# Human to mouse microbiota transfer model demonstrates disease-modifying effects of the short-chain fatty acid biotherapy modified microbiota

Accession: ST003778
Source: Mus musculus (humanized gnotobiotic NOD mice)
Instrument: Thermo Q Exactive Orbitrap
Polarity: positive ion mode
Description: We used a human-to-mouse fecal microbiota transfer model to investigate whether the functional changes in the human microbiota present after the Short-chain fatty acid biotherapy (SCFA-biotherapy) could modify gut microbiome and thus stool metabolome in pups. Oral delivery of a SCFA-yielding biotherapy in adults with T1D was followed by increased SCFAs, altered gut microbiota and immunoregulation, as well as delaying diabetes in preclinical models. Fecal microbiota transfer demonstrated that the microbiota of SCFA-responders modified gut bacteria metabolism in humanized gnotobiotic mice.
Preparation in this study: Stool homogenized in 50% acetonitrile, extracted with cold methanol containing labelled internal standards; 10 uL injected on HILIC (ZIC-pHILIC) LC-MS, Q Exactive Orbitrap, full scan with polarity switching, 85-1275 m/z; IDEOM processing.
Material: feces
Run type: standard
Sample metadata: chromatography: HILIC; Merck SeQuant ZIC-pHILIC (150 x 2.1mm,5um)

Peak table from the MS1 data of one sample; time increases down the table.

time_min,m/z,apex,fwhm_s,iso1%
14.55,217.130,2.0e5,12,-
14.55,453.410,1.4e5,18,-
14.57,180.087,1.3e5,20,-
14.57,286.860,1.2e5,25,-
14.57,326.853,1.0e5,36,-
14.57,694.848,1.0e5,10,-
14.57,432.818,9.5e4,11,-
14.58,227.199,1.1e5,10,-
14.60,132.077,3.1e5,19,-
14.60,244.079,3.0e5,46,-
14.61,307.213,1.1e5,33,-
14.63,212.112,2.1e5,10,-
14.63,177.055,2.0e5,26,-
14.63,205.058,9.2e4,47,-
14.65,198.098,4.1e5,21,-
14.65,524.812,1.3e5,28,-
14.65,270.896,1.2e5,17,-
14.66,156.077,4.7e5,86,-
14.66,227.067,9.0e4,13,-
14.68,702.496,9.4e4,10,-
14.69,340.203,1.0e5,14,-
14.73,570.849,1.1e5,26,-
14.74,88.076,2.1e5,32,-
14.74,362.242,1.6e5,8,-
14.74,228.233,1.1e5,10,-
14.74,302.900,9.9e4,10,-
14.76,453.278,1.7e5,11,-
14.76,227.152,1.1e5,7,-
14.77,99.044,6.6e5,7,-
14.77,127.039,1.3e5,11,-
14.77,694.849,1.1e5,33,-
14.77,608.796,9.9e4,34,-
14.77,679.572,9.3e4,25,-
14.79,378.120,1.5e5,9,-
14.81,210.996,3.0e5,12,-
14.81,250.988,1.6e5,13,-
14.81,316.960,1.5e5,11,-
14.81,227.139,1.2e5,17,-
14.81,416.909,1.1e5,7,-
14.81,184.145,1.0e5,15,-
14.82,183.006,4.3e5,12,-
14.82,189.014,3.1e5,12,-
14.82,212.135,2.2e5,9,-
14.82,340.340,1.5e5,12,-
14.82,453.410,1.3e5,5,-
14.82,172.097,1.1e5,158,-
14.82,169.125,1.0e5,7,-
14.82,393.312,9.9e4,5,-
14.84,99.044,4.3e5,8,-
14.84,90.055,3.0e5,64,-
14.84,212.069,1.5e5,4,-
14.85,340.294,2.0e5,5,-
14.85,456.352,1.4e5,80,-
14.85,227.199,1.3e5,19,-
14.85,169.112,9.3e4,7,-
14.87,199.170,9.5e4,28,-
14.87,493.812,9.4e4,8,-
14.89,148.061,1.1e5,17,-
14.89,122.006,9.9e4,49,-
14.90,424.865,1.3e5,37,-
14.90,302.565,1.3e5,14,-
14.90,456.805,1.2e5,18,-
14.92,277.731,1.2e5,58,-
14.92,127.087,9.5e4,182,-
14.93,212.176,1.2e5,62,-
14.93,103.123,1.0e5,30,-
14.93,125.038,9.0e4,35,-
14.95,226.937,9.9e4,35,-
14.97,238.181,9.5e4,16,-
14.98,95.060,2.1e5,34,-
14.98,88.076,1.5e5,6,-
14.98,240.143,9.9e4,26,-
14.98,732.798,9.4e4,10,-
15.00,352.876,2.2e5,136,-
15.00,179.107,1.2e5,23,-
15.00,453.410,1.2e5,12,-
15.01,340.226,2.5e5,39,-
15.01,146.093,2.4e5,13,-
15.01,147.077,9.0e4,22,-
15.03,212.057,1.6e5,8,-
15.03,365.207,9.9e4,14,-
15.03,379.238,9.1e4,58,-
15.05,198.186,9.6e4,51,-
15.06,100.112,2.2e5,31,-
15.06,88.076,1.8e5,11,-
15.06,220.030,1.0e5,18,-
15.06,220.888,9.8e4,37,-
15.08,238.988,1.3e5,9,-
15.09,198.996,1.7e5,8,-
15.11,120.066,2.4e5,19,-
15.11,342.170,2.0e5,11,-
15.11,88.039,1.2e5,11,-
15.11,160.902,9.1e4,21,-
15.12,130.050,2.1e5,42,-
15.14,340.192,1.9e5,21,-
15.16,113.071,2.0e5,18,-
15.16,221.025,1.2e5,24,-
15.16,130.134,1.0e5,90,-
15.19,212.123,1.7e5,11,-
15.20,227.153,9.3e4,11,-
15.25,388.175,1.2e5,33,-
15.25,360.182,1.2e5,194,-
15.25,145.986,1.1e5,30,-
15.25,365.207,1.1e5,15,-
15.25,373.259,9.6e4,32,-
15.25,312.882,9.3e4,12,-
15.27,453.410,1.2e5,15,-
15.28,88.076,1.8e5,9,-
15.28,648.817,1.2e5,32,-
15.28,359.235,1.1e5,45,-
15.28,268.191,1.0e5,49,-
15.30,362.242,1.4e5,11,-
15.30,122.547,1.1e5,18,-
15.30,164.067,1.0e5,35,-
15.32,356.857,1.1e5,36,-
15.32,115.123,9.0e4,98,-
15.33,350.839,1.1e5,32,-
15.35,564.834,1.7e5,64,-
15.35,149.118,1.1e5,33,-
15.35,249.158,8.9e4,11,-
15.38,332.163,1.2e5,19,-
15.38,111.056,9.0e4,24,-
15.40,144.064,1.5e5,15,-
15.41,206.056,2.5e5,25,-
15.41,212.129,2.3e5,34,-
15.41,212.068,1.9e5,35,-
15.41,340.204,1.8e5,18,-
15.41,195.066,1.0e5,32,-
15.41,343.154,9.3e4,18,-
15.43,277.731,1.1e5,7,-
15.43,274.936,1.0e5,78,-
15.44,143.155,2.1e5,63,-
15.46,185.077,3.7e5,36,-
15.46,168.066,3.7e5,20,-
15.46,123.085,2.1e5,17,-
15.46,345.208,1.3e5,125,-
15.46,122.547,1.3e5,13,-
15.46,307.213,1.2e5,41,-
15.46,126.022,9.0e4,19,-
15.48,96.957,5.0e5,163,-
15.48,340.191,1.8e5,13,-
15.48,225.196,1.5e5,104,-
15.48,163.133,9.7e4,20,-
15.48,227.199,9.7e4,10,-
15.48,679.452,9.4e4,40,-
15.49,123.044,3.0e5,17,-
15.49,120.096,1.4e5,14,-
15.49,389.103,1.1e5,11,-
15.49,313.176,9.2e4,10,-
15.51,396.868,1.3e5,15,-
15.51,398.325,1.1e5,21,-
15.51,122.077,1.1e5,9,-
15.51,183.102,9.2e4,32,-
15.52,117.066,1.5e5,116,-
15.52,453.278,1.5e5,10,-
15.52,340.718,1.4e5,14,-
15.52,472.377,1.1e5,15,-
15.52,578.209,9.8e4,9,-
15.54,383.096,4.1e5,19,-
15.54,349.180,1.4e5,38,-
15.54,291.093,1.0e5,26,-
15.55,345.139,2.3e5,16,-
15.55,363.170,1.8e5,12,-
15.55,152.077,9.7e4,32,-
15.55,702.495,9.3e4,12,-
15.57,183.087,4.0e5,16,-
15.59,212.062,2.4e5,19,-
15.59,158.097,1.1e5,43,-
15.59,266.866,9.3e4,11,-
15.60,180.940,1.1e5,34,-
15.60,303.903,1.1e5,76,-
15.60,373.258,9.5e4,7,-
15.62,340.205,1.5e5,17,-
15.65,120.115,9.7e4,18,-
15.67,265.886,1.6e5,7,-
15.68,340.226,2.0e5,9,-
15.68,122.088,1.3e5,12,-
15.68,228.123,1.1e5,26,-
15.70,120.066,2.9e5,19,-
15.70,212.057,1.7e5,11,-
15.70,88.076,1.7e5,43,-
15.70,340.181,1.6e5,12,-
15.70,480.821,1.2e5,21,-
15.71,120.972,1.0e5,64,-
15.71,116.144,9.6e4,20,-
15.71,199.170,8.9e4,35,-
15.73,118.065,3.1e5,48,-
15.73,246.134,1.0e5,7,-
15.75,340.327,2.2e5,12,-
15.75,355.223,2.0e5,6,-
15.75,453.278,1.5e5,7,-
15.75,277.731,1.2e5,22,-
15.75,362.241,1.1e5,17,-
15.75,100.109,9.0e4,14,-
15.78,472.379,1.1e5,5,-
15.78,138.055,1.0e5,16,-
15.79,139.095,5.0e5,48,-
15.79,413.289,2.7e5,16,-
15.79,103.054,2.2e5,39,-
15.79,294.207,1.3e5,36,-
15.79,210.150,1.3e5,51,-
15.79,91.054,1.3e5,33,-
15.79,155.107,1.1e5,22,-
15.79,120.115,1.1e5,18,-
15.81,120.069,1.6e5,20,-
15.81,184.065,9.1e4,18,-
15.82,120.090,3.7e5,15,-
15.82,453.410,1.4e5,7,-
15.82,227.139,9.0e4,10,-
15.84,120.093,2.1e5,20,-
15.84,340.191,1.5e5,11,-
15.84,212.062,1.5e5,10,-
15.84,379.238,1.2e5,113,-
15.87,96.957,5.1e5,24,-
15.87,230.175,1.1e5,10,-
15.87,259.943,1.1e5,14,-
15.87,126.055,9.6e4,34,-
15.90,365.106,5.3e5,24,-
15.90,398.325,1.1e5,11,-
15.90,152.064,8.9e4,14,-
15.92,120.096,2.0e5,25,-
15.92,350.839,1.2e5,42,-
15.94,332.057,1.9e5,42,-
15.95,360.150,6.2e5,17,12
15.95,366.109,1.0e5,16,-
15.95,343.124,1.0e5,15,-
15.95,106.050,9.8e4,25,-
15.95,702.497,9.0e4,13,-
15.98,388.175,1.3e5,32,-
16.00,102.034,2.5e5,6,-
16.00,111.039,1.8e5,7,-
16.00,340.328,1.7e5,10,-
16.00,312.882,1.2e5,11,-
16.00,106.972,9.8e4,19,-
16.00,125.038,9.1e4,35,-
16.02,290.885,1.8e5,119,-
16.02,453.410,1.2e5,5,-
16.02,143.011,9.8e4,44,-
16.03,381.079,1.8e5,16,-
16.03,91.054,1.3e5,16,-
16.03,121.078,1.1e5,63,-
16.03,348.258,1.0e5,12,-
16.05,227.199,1.1e5,19,-
16.05,646.744,9.7e4,31,-
16.06,270.083,2.3e5,36,-
16.06,212.057,2.1e5,10,-
16.06,120.073,2.0e5,18,-
16.06,340.181,1.8e5,10,-
16.06,548.866,1.3e5,26,-
16.06,288.060,1.0e5,30,-
16.06,227.153,8.9e4,5,-
16.10,340.315,1.4e5,15,-
16.10,212.123,1.2e5,17,-
16.11,199.129,9.4e4,22,-
16.13,250.892,3.9e5,180,-
16.13,263.911,1.1e5,36,-
16.13,317.173,1.1e5,17,-
16.14,486.867,1.0e5,25,-
16.16,212.063,1.5e5,10,-
16.16,340.193,1.5e5,10,-
16.16,480.822,1.4e5,13,-
16.16,169.122,1.2e5,48,-
16.16,340.835,1.1e5,5,-
16.17,456.805,1.3e5,93,-
16.17,160.181,1.0e5,51,-
16.21,312.893,1.1e5,50,-
16.21,292.877,9.9e4,36,-
16.22,212.130,2.5e5,11,-
16.22,340.328,2.1e5,7,-
16.22,340.178,1.5e5,10,-
16.24,120.072,1.6e5,10,-
16.24,562.768,1.2e5,50,-
16.24,227.153,1.1e5,5,-
16.24,421.174,9.2e4,15,-
16.25,212.112,2.0e5,16,-
16.25,160.902,1.9e5,73,-
16.25,390.831,1.9e5,112,-
16.27,454.848,1.0e5,10,-
16.27,159.113,9.5e4,22,-
16.29,340.204,1.5e5,17,-
16.30,453.278,1.5e5,24,-
16.32,184.921,4.1e5,168,-
16.32,212.176,1.2e5,49,-
16.32,343.154,1.1e5,130,-
16.32,348.258,1.1e5,22,-
16.33,498.790,8.9e4,6,-
16.35,679.572,9.1e4,13,-
16.37,228.123,1.1e5,56,-
16.37,556.753,9.8e4,21,-
16.38,302.566,1.4e5,35,-
16.38,540.781,1.3e5,21,-
16.38,313.176,9.9e4,110,-
16.38,126.055,9.0e4,19,-
16.40,103.123,1.1e5,11,-
16.40,130.134,1.0e5,124,-
16.40,256.155,9.6e4,12,-
16.40,262.144,9.4e4,59,-
16.40,198.149,9.2e4,15,-
16.41,212.068,1.7e5,17,-
16.41,88.076,1.5e5,8,-
16.41,147.169,1.5e5,29,-
16.41,146.926,1.2e5,135,-
16.41,118.050,1.2e5,32,-
16.43,340.226,2.6e5,58,-
16.43,174.113,1.2e5,93,-
16.45,326.050,3.2e5,18,-
16.45,398.325,1.1e5,48,-
16.45,212.165,8.9e4,20,-
16.46,505.177,1.3e5,17,-
16.46,356.857,1.2e5,94,-
16.46,146.081,1.0e5,60,-
16.46,187.145,9.2e4,6,-
16.48,310.075,7.5e5,53,-
16.48,143.126,1.0e5,33,-
16.49,215.055,3.9e5,17,-
16.49,212.062,2.7e5,6,-
16.49,340.191,2.5e5,6,-
16.49,212.123,2.3e5,8,-
16.49,549.141,2.3e5,13,-
16.49,177.073,2.2e5,5,-
16.49,388.186,2.1e5,14,-
16.49,212.135,1.9e5,7,-
16.51,543.131,2.8e5,14,22
16.51,472.378,1.4e5,54,-
16.51,453.278,1.3e5,6,-
16.51,702.496,9.2e4,25,-
16.52,343.124,2.1e5,21,-
16.52,325.113,1.6e5,16,-
16.52,311.077,1.0e5,53,-
16.52,193.134,1.0e5,117,-
16.54,633.123,1.1e5,13,-
16.54,155.107,9.4e4,17,-
16.56,199.081,5.1e5,14,-
16.56,212.178,1.1e5,8,-
16.56,373.259,9.7e4,35,-
16.56,611.141,9.5e4,17,-
16.56,163.133,9.1e4,80,-
16.57,104.107,1.6e5,19,-
16.57,152.078,9.1e4,8,-
16.57,548.866,8.9e4,17,-
16.59,100.112,2.4e5,107,-
16.59,324.860,2.1e5,83,-
16.59,129.102,1.0e5,18,-
16.60,212.130,2.8e5,6,-
16.60,340.328,2.0e5,6,-
16.60,212.055,1.7e5,7,-
16.60,177.067,1.4e5,11,-
16.60,159.088,1.1e5,13,-
16.60,169.123,9.9e4,49,-
16.60,679.452,9.0e4,19,-
16.62,178.095,4.1e5,17,-
16.62,177.115,2.3e5,17,-
16.62,453.410,1.3e5,12,-
16.62,263.911,1.2e5,30,-
16.62,114.128,1.1e5,84,-
16.62,111.056,1.0e5,32,-
16.62,238.181,9.0e4,24,-
16.64,227.199,1.3e5,12,-
16.67,342.861,9.3e4,31,-
16.67,281.922,9.3e4,13,-
16.67,392.827,9.1e4,57,-
16.68,158.097,1.1e5,114,-
16.70,380.877,1.1e5,78,-
16.72,88.076,1.8e5,59,-
16.72,359.737,9.0e4,12,-
16.73,212.129,1.9e5,21,-
16.73,450.788,1.2e5,70,-
16.73,156.139,9.1e4,178,-
16.75,212.057,1.2e5,10,-
16.75,584.091,1.0e5,15,-
16.75,212.176,1.0e5,29,-
16.80,648.818,9.8e4,23,-
16.80,227.153,9.5e4,12,-
16.81,498.791,9.2e4,11,-
16.81,646.745,9.0e4,16,-
16.83,307.213,1.4e5,61,-
16.83,340.718,1.2e5,7,-
16.89,340.204,1.7e5,41,-
16.89,172.170,1.3e5,12,-
16.89,340.805,1.3e5,10,-
16.89,122.547,1.2e5,19,-
16.89,169.113,1.1e5,8,-
16.96,100.112,2.0e5,7,-
16.96,155.107,9.1e4,8,-
16.97,203.053,1.6e5,11,-
16.97,453.278,1.5e5,35,-
17.02,100.112,2.0e5,9,-
17.05,340.316,1.8e5,31,-
17.05,225.968,1.6e5,15,-
17.05,333.147,1.1e5,77,-
17.07,325.915,1.1e5,19,-
17.07,185.976,1.0e5,16,-
17.07,291.940,9.5e4,15,-
17.08,243.026,1.0e5,12,-
17.10,340.329,2.0e5,13,-
17.10,305.001,1.3e5,14,-
17.12,283.020,2.1e5,18,-
17.12,340.718,1.2e5,15,-
17.13,278.064,2.1e5,16,-
17.13,127.039,1.1e5,12,-
